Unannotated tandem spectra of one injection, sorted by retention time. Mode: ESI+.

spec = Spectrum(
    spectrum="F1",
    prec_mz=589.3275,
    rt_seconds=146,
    peakList=[(589.3236, 100), (587.4327, 1), (531.2747, 1), (395.0811, 1), (59.0625, 14)]
)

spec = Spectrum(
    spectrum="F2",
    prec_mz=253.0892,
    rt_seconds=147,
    peakList=[(253.0899, 12), (195.0365, 100), (152.9894, 4), (134.9777, 5), (116.9677, 68), (114.9517, 2), (88.9372, 3), (59.0628, 42)]
)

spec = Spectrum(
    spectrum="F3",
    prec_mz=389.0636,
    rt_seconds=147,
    peakList=[(389.0659, 7), (371.0542, 21), (195.0359, 100), (134.9789, 4), (116.9679, 26)]
)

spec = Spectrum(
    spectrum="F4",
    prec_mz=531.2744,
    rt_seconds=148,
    peakList=[(531.2762, 100), (472.3130, 12), (471.3162, 1), (411.1761, 7), (397.1980, 7), (342.3081, 2), (337.1471, 1), (307.1164, 3), (279.1279, 1), (263.1314, 6), (243.0930, 2), (199.1102, 1), (195.0348, 2), (133.0653, 10), (119.0853, 48), (91.0571, 1)]
)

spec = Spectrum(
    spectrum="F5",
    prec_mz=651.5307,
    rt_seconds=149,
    peakList=[(651.5304, 100), (634.3984, 1), (593.4786, 1), (593.4391, 3), (562.3251, 1), (506.2859, 1), (457.3156, 6), (457.2790, 1), (421.3733, 1), (415.2149, 1), (368.1594, 1), (368.0017, 1), (217.0176, 1), (185.0767, 2), (184.0725, 12), (59.0625, 10)]
)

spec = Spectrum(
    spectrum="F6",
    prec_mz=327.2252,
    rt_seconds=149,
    peakList=[(327.2274, 100), (310.2942, 1), (310.1686, 1), (251.0437, 3), (233.0376, 2), (229.0993, 1), (228.0968, 2), (215.0272, 5), (153.0687, 1), (152.0589, 4), (102.0884, 1), (77.0390, 2)]
)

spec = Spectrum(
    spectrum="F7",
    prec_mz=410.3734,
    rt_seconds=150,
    peakList=[(410.3713, 82), (393.3557, 13), (393.3325, 7), (393.2216, 35), (328.2314, 14), (327.2308, 5), (279.1599, 18), (261.1586, 2), (261.1436, 5), (167.0372, 7), (149.0226, 100), (113.1313, 10), (97.0640, 4), (71.0909, 2), (59.0625, 70), (57.0753, 5)]
)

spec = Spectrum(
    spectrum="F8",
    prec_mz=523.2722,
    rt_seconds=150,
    peakList=[(523.2734, 100), (505.4252, 49), (505.3402, 11), (487.4285, 19), (487.4099, 3), (487.3897, 5), (481.2213, 5), (469.3956, 11), (463.3133, 2), (463.2231, 22), (462.9777, 6), (421.2237, 9), (403.2426, 4), (403.2083, 75), (331.1333, 10), (329.3260, 35), (328.3266, 14), (328.3040, 3), (311.3180, 4), (279.2311, 6), (225.1855, 3), (217.0150, 4), (185.0737, 7), (184.0700, 33), (173.1307, 2), (125.0045, 2), (104.1071, 4), (93.0681, 3), (59.0619, 18)]
)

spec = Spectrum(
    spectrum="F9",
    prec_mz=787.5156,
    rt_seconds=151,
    peakList=[(787.5087, 100), (727.5505, 12), (621.2086, 3), (593.5184, 2), (593.4658, 13), (547.3571, 5), (546.3557, 15), (524.3478, 2), (505.2795, 3), (487.2747, 3), (486.9567, 1), (195.0358, 9), (185.0680, 2), (184.0734, 9), (59.0631, 5)]
)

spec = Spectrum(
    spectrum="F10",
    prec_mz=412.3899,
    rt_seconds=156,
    peakList=[(412.3875, 100), (395.3484, 4), (395.3040, 6), (395.2521, 4), (377.3489, 2), (377.3369, 1), (376.3197, 10), (370.1343, 2), (352.3179, 7), (352.0479, 6), (352.0344, 3), (335.2940, 1), (328.0816, 3), (327.2291, 7), (321.2043, 1), (311.0143, 2), (293.0062, 8), (250.9973, 4), (232.9833, 10), (218.1705, 3), (218.0209, 44), (217.0196, 44), (174.9723, 1), (151.0270, 1), (150.0262, 1), (149.0224, 5), (100.1161, 5), (81.0727, 2), (59.0629, 48)]
)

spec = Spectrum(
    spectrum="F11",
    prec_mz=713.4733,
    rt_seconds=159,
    peakList=[(713.4706, 100), (696.4475, 1), (696.3409, 2), (660.2863, 2), (655.4189, 2), (654.3703, 1), (654.3323, 13), (653.4948, 11), (653.4007, 2), (653.3623, 1), (653.3410, 1), (653.1763, 2), (653.1406, 3), (652.4749, 1), (651.3755, 1), (638.3160, 3), (637.3045, 35), (582.2219, 2), (581.2432, 11), (546.3671, 1), (546.3451, 2), (525.1801, 2), (519.4045, 9), (519.3849, 4), (519.2519, 1), (487.2779, 1), (431.2579, 1), (431.1801, 1), (430.9999, 3), (371.2297, 2), (327.2314, 2), (323.2060, 1), (295.2003, 1), (239.1605, 3), (195.0345, 2), (59.0628, 7)]
)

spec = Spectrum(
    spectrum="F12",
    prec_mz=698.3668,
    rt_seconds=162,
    peakList=[(698.3648, 100), (660.3058, 2), (659.2753, 6), (639.3249, 3), (639.2963, 2), (638.3099, 84), (638.1608, 3), (637.3156, 6), (637.2994, 3), (635.4016, 3), (582.2545, 28), (581.2713, 2), (581.2452, 9), (526.1745, 4), (393.0866, 2), (60.0638, 2), (59.0634, 7)]
)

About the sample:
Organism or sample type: Homo sapiens
Study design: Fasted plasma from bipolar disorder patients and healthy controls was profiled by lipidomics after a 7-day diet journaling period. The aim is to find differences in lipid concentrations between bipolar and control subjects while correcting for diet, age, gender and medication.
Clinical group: bipolar disorder (type I)
Material: fasted plasma
Method: positive mode QTOF
Dataset: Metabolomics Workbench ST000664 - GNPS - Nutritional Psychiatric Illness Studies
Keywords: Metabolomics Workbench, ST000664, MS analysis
